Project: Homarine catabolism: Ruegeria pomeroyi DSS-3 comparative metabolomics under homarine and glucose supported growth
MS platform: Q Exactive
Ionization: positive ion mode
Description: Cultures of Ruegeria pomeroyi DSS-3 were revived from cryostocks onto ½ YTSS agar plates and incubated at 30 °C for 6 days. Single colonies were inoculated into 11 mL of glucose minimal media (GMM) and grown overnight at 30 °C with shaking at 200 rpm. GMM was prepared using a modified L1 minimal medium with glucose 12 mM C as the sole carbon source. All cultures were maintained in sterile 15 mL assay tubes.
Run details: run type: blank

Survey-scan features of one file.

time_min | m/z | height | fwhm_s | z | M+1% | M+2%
7.66 | 85.077 | 6.7e5 | 4 | - | - | -
7.66 | 84.056 | 6.4e5 | 5 | - | - | -
7.66 | 113.071 | 6.1e5 | 5 | - | - | -
7.66 | 114.066 | 5.9e5 | 4 | - | - | -
7.66 | 75.056 | 5.6e5 | 4 | - | - | -
7.66 | 145.097 | 5.3e5 | 5 | - | - | -
7.66 | 89.071 | 5.2e5 | 7 | - | - | -
7.66 | 87.056 | 5.1e5 | 4 | - | - | -
7.66 | 127.087 | 5.1e5 | 5 | - | - | -
7.66 | 99.056 | 4.2e5 | 4 | - | - | -
7.66 | 103.087 | 4.2e5 | 5 | - | - | -
7.66 | 125.082 | 3.9e5 | 6 | - | - | -
7.66 | 111.092 | 3.9e5 | 6 | - | - | -
7.66 | 239.064 | 3.7e5 | 4 | - | - | -
7.66 | 95.061 | 3.6e5 | 4 | - | - | -
7.66 | 126.104 | 3.6e5 | 14 | - | - | -
7.66 | 138.066 | 3.2e5 | 5 | - | - | -
7.66 | 125.071 | 3.1e5 | 7 | - | - | -
7.66 | 111.056 | 2.6e5 | 4 | - | - | -
7.66 | 129.066 | 2.2e5 | 6 | - | - | -
7.66 | 81.045 | 2.1e5 | 189 | - | - | -
7.66 | 195.124 | 2.0e5 | 6 | - | - | -
7.66 | 88.051 | 1.7e5 | 5 | - | - | -
7.73 | 146.980 | 4.3e5 | 257 | - | - | -
7.75 | 64.017 | 1.8e5 | 59 | - | - | -
7.75 | 172.116 | 1.7e5 | 169 | - | - | -
7.76 | 118.123 | 6.1e6 | 23 | 1 | 6 | -
7.76 | 182.153 | 4.4e5 | 17 | - | - | -
7.78 | 124.100 | 4.2e7 | 15 | - | - | -
7.78 | 123.097 | 1.1e6 | 15 | - | - | -
7.78 | 100.113 | 4.0e5 | 29 | 1 | 7 | -
7.78 | 123.103 | 3.8e5 | 15 | - | - | -
7.86 | 155.054 | 2.1e6 | 11 | 1 | 4 | -
7.91 | 61.040 | 5.5e5 | 17 | - | - | -
7.92 | 133.072 | 9.4e5 | 11 | 1 | 4 | -
7.92 | 208.116 | 1.9e5 | 16 | - | - | -
7.92 | 191.089 | 1.7e5 | 17 | - | - | -
8.13 | 139.143 | 4.4e5 | 23 | 1 | 8 | -
8.28 | 98.072 | 1.3e6 | 4 | - | - | -
8.28 | 101.071 | 9.6e5 | 4 | - | - | -
8.28 | 73.077 | 9.4e5 | 4 | - | - | -
8.28 | 112.087 | 4.2e5 | 4 | - | - | -
8.28 | 85.133 | 4.0e5 | 4 | - | - | -
8.28 | 141.074 | 4.0e5 | 4 | - | - | -
8.28 | 102.067 | 3.4e5 | 4 | - | - | -
8.28 | 97.076 | 3.2e5 | 4 | - | - | -
8.28 | 87.092 | 2.5e5 | 4 | - | - | -
8.28 | 140.082 | 2.5e5 | 4 | - | - | -
8.28 | 110.072 | 2.2e5 | 4 | - | - | -
8.28 | 117.066 | 2.2e5 | 4 | - | - | -
8.28 | 89.071 | 1.8e5 | 4 | - | - | -
8.43 | 98.072 | 3.6e5 | 4 | - | - | -
8.43 | 101.071 | 3.1e5 | 4 | - | - | -
8.43 | 73.077 | 3.0e5 | 4 | - | - | -
8.46 | 126.895 | 1.9e5 | 48 | - | - | -
8.49 | 124.897 | 1.9e5 | 29 | - | - | -
8.57 | 86.061 | 4.0e5 | 36 | - | - | -
8.61 | 104.071 | 4.8e6 | 36 | 1 | 5 | -
8.62 | 118.065 | 3.9e5 | 11 | - | - | -
8.68 | 62.061 | 4.3e5 | 35 | 1 | 3 | -
8.68 | 164.067 | 1.8e5 | 101 | - | - | -
8.73 | 177.036 | 3.3e6 | 17 | 1 | 4 | -
8.74 | 218.063 | 2.3e5 | 15 | - | - | -
8.76 | 155.054 | 1.9e7 | 16 | 1 | 4 | -
8.76 | 118.086 | 4.5e6 | 969 | 1 | 5 | -
8.76 | 130.159 | 3.1e6 | 37 | 1 | 9 | -
8.78 | 193.010 | 6.0e5 | 15 | - | - | -
8.78 | 331.083 | 4.7e5 | 10 | 1 | 7 | -
8.78 | 80.948 | 1.7e5 | 21 | - | - | -
8.79 | 154.057 | 3.7e5 | 16 | - | - | -
8.79 | 156.051 | 2.1e5 | 16 | 1 | 7 | -
8.79 | 258.117 | 2.0e5 | 18 | - | - | -
8.82 | 126.137 | 1.4e6 | 24 | - | - | -
8.87 | 80.132 | 4.4e5 | 24 | - | - | -
8.87 | 118.065 | 4.1e5 | 15 | - | - | -
8.90 | 227.086 | 1.8e5 | 10 | - | - | -
8.93 | 86.061 | 2.1e5 | 7 | - | - | -
8.95 | 98.072 | 9.7e5 | 4 | - | - | -
8.95 | 101.071 | 5.6e5 | 4 | - | - | -
8.95 | 141.074 | 5.5e5 | 4 | - | - | -
8.95 | 112.087 | 5.1e5 | 4 | - | - | -
8.95 | 73.077 | 4.6e5 | 4 | - | - | -
8.95 | 97.077 | 4.5e5 | 4 | - | - | -
8.95 | 110.072 | 3.4e5 | 4 | - | - | -
8.95 | 140.082 | 3.2e5 | 4 | - | - | -
8.95 | 181.011 | 2.7e5 | 4 | - | - | -
8.95 | 124.087 | 2.6e5 | 4 | - | - | -
8.95 | 122.072 | 2.3e5 | 4 | - | - | -
8.95 | 95.061 | 2.0e5 | 70 | - | - | -
8.95 | 102.067 | 1.9e5 | 4 | - | - | -
8.95 | 87.092 | 1.8e5 | 7 | - | - | -
8.95 | 126.066 | 1.8e5 | 4 | - | - | -
8.99 | 212.095 | 6.2e6 | 85 | - | - | -
9.04 | 215.082 | 2.2e5 | 16 | - | - | -
9.09 | 122.081 | 1.5e6 | 13 | 1 | 5 | -
9.09 | 118.065 | 4.2e5 | 39 | - | - | -
9.17 | 123.115 | 4.6e5 | 5 | - | - | -
9.20 | 73.077 | 2.5e6 | 4 | - | - | -
9.20 | 101.071 | 2.3e6 | 4 | - | - | -
9.20 | 98.072 | 2.1e6 | 4 | - | - | -
9.20 | 102.067 | 7.7e5 | 4 | - | - | -
9.20 | 112.087 | 7.5e5 | 4 | - | - | -
9.20 | 141.074 | 6.6e5 | 4 | 1 | 5 | 18
9.20 | 97.077 | 5.7e5 | 4 | - | - | -
9.20 | 75.056 | 5.1e5 | 4 | - | - | -
9.20 | 87.092 | 4.8e5 | 8 | - | - | -
9.20 | 140.082 | 4.4e5 | 4 | - | - | -
9.20 | 89.071 | 4.3e5 | 4 | - | - | -
9.20 | 141.113 | 3.9e5 | 5 | 1 | 6 | -
9.20 | 117.066 | 3.8e5 | 6 | - | - | -
9.20 | 110.072 | 3.2e5 | 4 | - | - | -
9.20 | 181.011 | 3.2e5 | 4 | - | - | -
9.20 | 124.087 | 2.7e5 | 4 | - | - | -
9.20 | 126.066 | 2.7e5 | 4 | - | - | -
9.20 | 85.077 | 2.6e5 | 4 | - | - | -
9.20 | 87.056 | 2.4e5 | 4 | - | - | -
9.20 | 142.080 | 2.3e5 | 4 | - | - | -
9.20 | 113.071 | 2.3e5 | 4 | - | - | -
9.20 | 114.066 | 2.1e5 | 4 | - | - | -
9.20 | 84.056 | 2.1e5 | 4 | - | - | -
9.20 | 124.100 | 2.0e5 | 4 | - | - | -
9.20 | 100.051 | 1.9e5 | 5 | - | - | -
9.20 | 122.072 | 1.9e5 | 4 | - | - | -
9.20 | 99.056 | 1.8e5 | 4 | - | - | -
9.20 | 145.097 | 1.8e5 | 6 | - | - | -
9.20 | 89.035 | 1.8e5 | 4 | - | - | -
9.23 | 88.113 | 4.1e5 | 24 | - | - | -
9.37 | 213.098 | 4.5e5 | 73 | - | - | -
9.40 | 121.102 | 1.9e5 | 15 | - | - | -
9.42 | 123.115 | 3.6e6 | 14 | 1 | 5 | -
9.42 | 122.108 | 8.4e5 | 14 | - | - | -
9.42 | 194.118 | 3.3e5 | 17 | - | - | -
9.43 | 77.110 | 2.7e5 | 14 | - | - | -
9.54 | 707.076 | 5.9e5 | 36 | 1 | 10 | -
9.54 | 442.060 | 2.0e5 | 33 | - | - | -
9.56 | 711.070 | 4.9e6 | 35 | - | - | -
9.56 | 709.073 | 2.5e6 | 35 | 1 | 11 | -
9.56 | 446.054 | 6.4e5 | 34 | - | - | -
9.56 | 721.055 | 4.0e5 | 35 | - | - | -
9.56 | 391.053 | 2.6e5 | 33 | - | - | -
9.57 | 552.060 | 5.7e5 | 30 | - | - | -
9.57 | 553.059 | 5.4e5 | 29 | - | - | -
9.57 | 499.057 | 5.1e5 | 34 | 1 | 9 | 78
9.57 | 342.044 | 2.6e5 | 34 | - | - | -
9.57 | 550.063 | 2.5e5 | 27 | - | - | -
9.57 | 718.059 | 2.0e5 | 36 | - | - | -
9.59 | 285.047 | 2.5e5 | 32 | - | - | -
9.59 | 503.051 | 2.0e5 | 33 | - | - | -
9.60 | 712.068 | 5.6e5 | 31 | - | - | -
9.60 | 444.057 | 5.5e5 | 33 | - | - | -
9.60 | 555.056 | 3.2e5 | 26 | 1 | 54 | -
9.60 | 607.060 | 2.4e5 | 30 | 1 | 43 | -
9.60 | 287.044 | 1.7e5 | 31 | - | - | -
9.62 | 719.058 | 1.1e6 | 36 | 1 | 7 | -
9.62 | 338.050 | 8.0e5 | 34 | - | - | -
9.63 | 717.061 | 2.6e6 | 36 | - | - | -
9.63 | 393.050 | 2.4e5 | 34 | - | - | -
9.65 | 713.067 | 6.0e6 | 34 | 1 | 11 | 79
9.65 | 340.047 | 6.4e5 | 35 | - | - | -
9.65 | 179.041 | 5.2e5 | 33 | - | - | -
9.65 | 551.062 | 3.8e5 | 28 | - | - | -
9.65 | 660.064 | 1.9e5 | 33 | - | - | -
9.65 | 658.067 | 1.7e5 | 35 | - | - | -
9.67 | 177.043 | 4.6e5 | 36 | - | - | -
9.67 | 336.053 | 4.0e5 | 34 | - | - | -
9.67 | 605.063 | 2.4e5 | 30 | - | - | -
9.67 | 606.062 | 1.7e5 | 28 | - | - | -
9.68 | 554.057 | 5.0e5 | 29 | - | - | -
9.68 | 448.051 | 4.0e5 | 35 | 1 | 13 | -
9.73 | 497.060 | 4.0e5 | 34 | - | - | -
9.73 | 136.112 | 2.5e5 | 310 | - | - | -
9.78 | 60.058 | 1.8e5 | 24 | - | - | -
10.00 | 80.948 | 2.5e5 | 8 | - | - | -
10.04 | 104.071 | 3.9e6 | 79 | 1 | 5 | -
10.06 | 102.128 | 1.4e6 | 25 | 1 | 7 | -
10.08 | 86.061 | 3.1e5 | 88 | - | - | -
10.12 | 234.077 | 4.2e5 | 72 | - | - | -
10.17 | 118.065 | 3.9e5 | 6 | - | - | -
10.22 | 158.154 | 4.0e5 | 38 | - | - | -
10.43 | 130.047 | 8.7e5 | 12 | 1 | 2 | 6
10.43 | 174.011 | 2.5e5 | 12 | - | - | -
10.43 | 152.029 | 2.0e5 | 12 | - | - | -
10.68 | 118.065 | 4.0e5 | 35 | - | - | -
10.81 | 114.092 | 2.2e5 | 82 | - | - | -
10.93 | 118.065 | 3.9e5 | 20 | - | - | -
11.07 | 181.127 | 3.2e5 | 40 | 1 | 12 | -
11.11 | 93.074 | 5.1e6 | 12 | 1 | 3 | -
11.12 | 169.127 | 4.1e5 | 46 | - | - | -
11.12 | 138.088 | 3.1e5 | 48 | - | - | -
11.17 | 118.065 | 4.0e5 | 19 | - | - | -
11.20 | 147.076 | 1.8e5 | 13 | 1 | 8 | -
11.23 | 375.037 | 2.9e5 | 19 | 1 | 13 | -
11.25 | 353.055 | 1.5e6 | 17 | 1 | 11 | -
11.25 | 64.017 | 1.8e5 | 84 | - | - | -
11.66 | 84.045 | 2.9e5 | 12 | 1 | 6 | -
11.68 | 148.060 | 2.3e6 | 12 | 1 | 6 | 1
11.68 | 130.050 | 4.8e5 | 11 | 1 | 6 | -
11.77 | 64.017 | 2.6e5 | 23 | - | - | -
11.80 | 62.061 | 8.0e5 | 243 | - | - | -
11.82 | 60.058 | 1.9e5 | 7 | - | - | -
11.85 | 118.065 | 4.0e5 | 41 | - | - | -
11.87 | 377.145 | 6.1e6 | 14 | 1 | 1 | 2
11.87 | 372.190 | 1.8e6 | 12 | - | - | -
11.87 | 376.142 | 7.8e5 | 14 | - | - | -
11.87 | 393.120 | 4.3e5 | 12 | - | - | -
11.88 | 371.187 | 2.4e5 | 13 | - | - | -
11.90 | 346.009 | 4.3e5 | 12 | 1 | 13 | -
11.93 | 60.058 | 1.7e5 | 19 | - | - | -
12.32 | 167.023 | 3.2e5 | 10 | 1 | 5 | -
12.42 | 173.031 | 3.4e5 | 11 | 1 | 3 | 5
12.42 | 61.041 | 1.8e5 | 4 | - | - | -
12.47 | 64.017 | 2.7e5 | 66 | - | - | -
12.47 | 60.058 | 1.8e5 | 11 | - | - | -
12.60 | 114.092 | 2.2e5 | 68 | - | - | -
12.62 | 118.065 | 4.1e5 | 31 | - | - | -
12.66 | 60.058 | 1.7e5 | 5 | - | - | -
12.70 | 377.146 | 1.7e6 | 12 | 1 | 1 | 2
12.70 | 372.190 | 6.5e5 | 12 | - | - | -
12.70 | 114.092 | 2.2e5 | 16 | - | - | -
12.71 | 376.142 | 2.1e5 | 13 | - | - | -
12.99 | 114.092 | 2.0e5 | 8 | - | - | -
13.07 | 64.017 | 2.4e5 | 62 | - | - | -
13.12 | 118.065 | 4.1e5 | 52 | - | - | -
13.18 | 114.092 | 2.1e5 | 13 | - | - | -
13.28 | 128.954 | 5.6e5 | 71 | - | - | -
13.38 | 114.092 | 2.0e5 | 10 | - | - | -
13.56 | 118.065 | 3.9e5 | 5 | - | - | -
13.58 | 60.058 | 1.8e5 | 22 | - | - | -
13.59 | 369.050 | 3.2e5 | 16 | 1 | 11 | -
13.90 | 164.921 | 2.1e5 | 10 | - | - | -
13.95 | 142.939 | 2.7e5 | 14 | - | - | -
14.04 | 118.065 | 4.1e5 | 33 | - | - | -
14.12 | 114.092 | 2.4e5 | 78 | - | - | -
14.21 | 137.983 | 2.8e5 | 24 | - | - | -
14.21 | 260.001 | 2.4e5 | 18 | - | - | -
14.21 | 202.997 | 1.7e5 | 16 | - | - | -
14.23 | 133.028 | 7.5e6 | 10 | 1 | 0 | 5
14.23 | 248.022 | 3.6e6 | 9 | 1 | 0 | 9
14.23 | 363.015 | 1.2e6 | 8 | - | - | -
14.23 | 230.995 | 9.9e5 | 9 | - | - | -
14.23 | 707.998 | 5.1e5 | 9 | 1 | 15 | 30
14.23 | 252.977 | 2.0e5 | 23 | - | - | -
14.24 | 593.004 | 8.7e5 | 8 | 1 | 8 | 22
14.24 | 478.010 | 8.4e5 | 8 | 1 | 5 | 17
14.24 | 60.058 | 2.2e5 | 28 | - | - | -
14.24 | 822.991 | 2.1e5 | 10 | 1 | 36 | 41
14.26 | 244.024 | 4.3e5 | 18 | 1 | 13 | -
14.47 | 142.939 | 2.6e5 | 34 | - | - | -
14.57 | 104.071 | 7.1e5 | 238 | - | - | -
14.64 | 64.017 | 1.8e5 | 89 | - | - | -
14.67 | 164.921 | 1.9e5 | 66 | - | - | -
15.06 | 62.061 | 6.6e5 | 241 | - | - | -
15.06 | 118.065 | 4.4e5 | 56 | - | - | -
15.06 | 114.092 | 2.3e5 | 23 | - | - | -
15.14 | 118.065 | 4.6e5 | 6 | - | - | -
15.27 | 118.065 | 4.5e5 | 22 | - | - | -
15.31 | 147.100 | 2.9e5 | 96 | - | - | -
15.55 | 149.109 | 3.7e5 | 103 | - | - | -
15.62 | 118.065 | 4.2e5 | 16 | - | - | -
15.63 | 165.133 | 9.1e5 | 106 | - | - | -
15.68 | 148.106 | 3.4e6 | 105 | - | - | -
15.77 | 74.097 | 2.3e6 | 83 | 1 | 5 | -
15.80 | 61.041 | 2.4e5 | 4 | - | - | -
15.85 | 118.065 | 4.1e5 | 5 | - | - | -
16.01 | 128.954 | 3.9e5 | 272 | - | - | -
16.03 | 60.058 | 2.3e5 | 106 | - | - | -
16.03 | 64.017 | 2.2e5 | 99 | - | - | -
16.17 | 114.092 | 2.5e5 | 83 | - | - | -
16.29 | 118.065 | 4.4e5 | 10 | - | - | -
16.45 | 118.065 | 4.3e5 | 7 | - | - | -
16.55 | 118.065 | 4.3e5 | 7 | - | - | -
16.61 | 114.092 | 2.4e5 | 21 | - | - | -
16.64 | 122.007 | 1.8e5 | 144 | - | - | -
16.71 | 118.065 | 4.3e5 | 12 | - | - | -
16.72 | 60.058 | 2.1e5 | 41 | - | - | -
16.98 | 60.058 | 2.4e5 | 19 | - | - | -
17.04 | 118.065 | 4.6e5 | 20 | - | - | -
17.25 | 114.092 | 2.5e5 | 33 | - | - | -
17.28 | 122.007 | 1.9e5 | 50 | - | - | -
17.39 | 87.092 | 2.6e6 | 4 | - | - | -
17.39 | 60.065 | 1.3e6 | 478 | 1 | 2 | -
17.39 | 101.071 | 1.3e6 | 4 | - | - | -
17.39 | 144.982 | 1.2e6 | 10 | - | - | -
17.39 | 141.113 | 8.5e5 | 4 | - | - | -
17.39 | 146.980 | 5.5e5 | 5 | 1 | 6 | -
17.39 | 73.077 | 4.3e5 | 4 | - | - | -
17.39 | 60.058 | 4.1e5 | 18 | 1 | 7 | -
17.39 | 98.072 | 3.8e5 | 4 | - | - | -
17.39 | 75.056 | 3.5e5 | 4 | - | - | -
17.39 | 103.087 | 3.4e5 | 4 | - | - | -
17.39 | 97.077 | 3.2e5 | 4 | - | - | -
17.39 | 69.045 | 2.9e5 | 4 | - | - | -
17.39 | 111.092 | 2.9e5 | 4 | - | - | -
17.39 | 85.077 | 2.8e5 | 4 | - | - | -
17.39 | 102.067 | 2.6e5 | 4 | - | - | -
17.39 | 126.103 | 2.6e5 | 8 | - | - | -
17.39 | 156.991 | 2.4e5 | 5 | - | - | -
17.39 | 179.035 | 2.4e5 | 5 | - | - | -
17.39 | 89.072 | 2.4e5 | 4 | - | - | -
17.39 | 176.139 | 2.1e5 | 4 | - | - | -
17.39 | 117.066 | 1.9e5 | 4 | - | - | -
17.39 | 91.051 | 1.8e5 | 4 | - | - | -
17.39 | 115.087 | 1.7e5 | 4 | - | - | -
17.44 | 157.074 | 3.6e5 | 224 | - | - | -
17.48 | 118.065 | 4.5e5 | 27 | - | - | -
17.67 | 118.065 | 4.5e5 | 12 | - | - | -
17.96 | 118.065 | 4.6e5 | 30 | - | - | -
17.99 | 60.058 | 2.4e5 | 38 | - | - | -
18.76 | 118.065 | 4.8e5 | 31 | - | - | -
18.77 | 60.058 | 2.6e5 | 45 | - | - | -
19.14 | 60.058 | 2.6e5 | 23 | - | - | -
19.17 | 118.065 | 4.7e5 | 25 | - | - | -
19.46 | 60.058 | 2.3e5 | 12 | - | - | -
19.53 | 60.058 | 2.3e5 | 6 | - | - | -
19.61 | 60.058 | 2.3e5 | 20 | - | - | -
19.71 | 118.065 | 4.9e5 | 29 | - | - | -
19.98 | 118.065 | 5.6e5 | 44 | - | - | -
20.00 | 60.058 | 2.4e5 | 18 | - | - | -
20.41 | 60.058 | 2.2e5 | 6 | - | - | -
20.49 | 92.037 | 2.1e5 | 125 | - | - | -
20.49 | 124.041 | 1.9e5 | 21 | - | - | -
20.60 | 60.058 | 2.6e5 | 11 | - | - | -
20.61 | 185.127 | 4.3e6 | 30 | - | - | -
20.61 | 101.071 | 1.8e5 | 124 | - | - | -
20.63 | 118.065 | 5.5e5 | 10 | - | - | -
20.63 | 184.124 | 1.9e5 | 29 | - | - | -
20.71 | 60.058 | 2.3e5 | 4 | - | - | -
20.79 | 118.065 | 5.8e5 | 39 | - | - | -
20.90 | 114.092 | 2.8e5 | 221 | - | - | -
21.05 | 60.058 | 2.4e5 | 7 | - | - | -
21.13 | 60.058 | 2.1e5 | 6 | - | - | -
21.37 | 118.065 | 4.9e5 | 15 | - | - | -
21.59 | 101.071 | 1.9e5 | 10 | - | - | -
21.61 | 60.058 | 2.4e5 | 37 | - | - | -
21.72 | 118.065 | 6.0e5 | 39 | - | - | -
22.02 | 122.007 | 1.9e5 | 213 | - | - | -
22.47 | 60.058 | 2.3e5 | 16 | - | - | -
22.76 | 114.092 | 3.0e5 | 124 | - | - | -
22.76 | 60.058 | 2.1e5 | 6 | - | - | -
22.79 | 101.071 | 1.9e5 | 69 | - | - | -
22.84 | 60.058 | 2.3e5 | 37 | - | - | -
22.99 | 166.064 | 4.0e5 | 585 | - | - | -
23.09 | 137.984 | 1.8e5 | 304 | - | - | -
23.10 | 122.007 | 2.3e5 | 175 | - | - | -
23.15 | 164.067 | 2.7e6 | 587 | 1 | 11 | -
23.15 | 125.038 | 3.5e5 | 313 | - | - | -
23.17 | 139.018 | 1.8e6 | 520 | - | - | -
23.18 | 74.061 | 2.1e5 | 68 | - | - | -
23.20 | 197.009 | 2.8e5 | 140 | - | - | -
23.31 | 75.056 | 1.8e5 | 40 | - | - | -
23.32 | 95.050 | 1.9e5 | 19 | - | - | -
23.35 | 123.041 | 2.4e6 | 515 | - | - | -
23.40 | 101.071 | 2.4e5 | 36 | - | - | -
23.41 | 114.092 | 3.0e5 | 15 | - | - | -
23.55 | 143.040 | 3.2e5 | 137 | - | - | -
23.58 | 114.092 | 3.2e5 | 10 | - | - | -
23.79 | 118.065 | 7.7e5 | 101 | - | - | -
23.85 | 61.049 | 3.6e5 | 7 | - | - | -
23.88 | 88.076 | 2.2e5 | 13 | - | - | -
23.88 | 94.046 | 1.9e5 | 129 | - | - | -
23.90 | 118.065 | 8.0e5 | 4 | - | - | -
23.96 | 118.065 | 8.2e5 | 11 | - | - | -
24.01 | 76.040 | 2.9e5 | 19 | - | - | -
24.17 | 99.056 | 3.0e5 | 31 | - | - | -
24.20 | 118.065 | 8.2e5 | 7 | - | - | -
24.22 | 180.044 | 9.2e5 | 148 | 1 | 7 | -
24.22 | 182.078 | 7.5e5 | 97 | 1 | 13 | 16
24.22 | 87.056 | 6.0e5 | 22 | - | - | -
24.22 | 161.050 | 2.1e5 | 122 | - | - | -
24.22 | 90.092 | 1.9e5 | 45 | - | - | -
24.25 | 87.092 | 8.5e5 | 21 | - | - | -
24.25 | 97.077 | 4.2e5 | 26 | 1 | 7 | -
24.25 | 139.098 | 2.1e5 | 12 | - | - | -
24.26 | 116.002 | 2.6e5 | 56 | - | - | -
24.31 | 113.071 | 3.7e5 | 41 | - | - | -
24.34 | 87.056 | 6.6e5 | 18 | - | - | -
24.34 | 75.064 | 2.0e5 | 21 | - | - | -
24.37 | 118.065 | 9.4e5 | 11 | - | - | -
24.39 | 100.025 | 4.2e5 | 85 | 1 | 15 | 21
24.39 | 143.048 | 1.9e5 | 94 | - | - | -
24.40 | 125.038 | 3.4e5 | 46 | - | - | -
24.45 | 157.029 | 4.0e5 | 92 | - | - | -
24.47 | 141.051 | 1.2e6 | 122 | 1 | 13 | -
24.47 | 97.992 | 1.0e6 | 150 | - | - | -
24.51 | 91.051 | 3.1e5 | 42 | - | - | -
24.56 | 126.103 | 8.7e5 | 27 | - | - | -
24.56 | 87.092 | 7.4e5 | 6 | - | - | -
24.56 | 83.061 | 6.2e5 | 13 | - | - | -
24.56 | 86.061 | 2.6e5 | 51 | - | - | -
24.56 | 198.055 | 1.7e5 | 80 | - | - | -
24.60 | 137.082 | 2.1e5 | 39 | - | - | -
24.70 | 116.002 | 3.2e5 | 27 | - | - | -
24.71 | 88.076 | 3.9e5 | 52 | - | - | -
24.74 | 159.062 | 2.0e5 | 72 | 1 | 19 | -
24.82 | 87.056 | 8.4e5 | 26 | - | - | -
24.88 | 91.051 | 3.7e5 | 17 | - | - | -
24.88 | 143.048 | 1.8e5 | 30 | - | - | -
24.97 | 85.077 | 9.1e6 | 4 | 1 | 4 | -
24.97 | 103.087 | 7.8e6 | 4 | 1 | 5 | -
24.97 | 119.082 | 6.0e6 | 16 | 1 | 4 | -
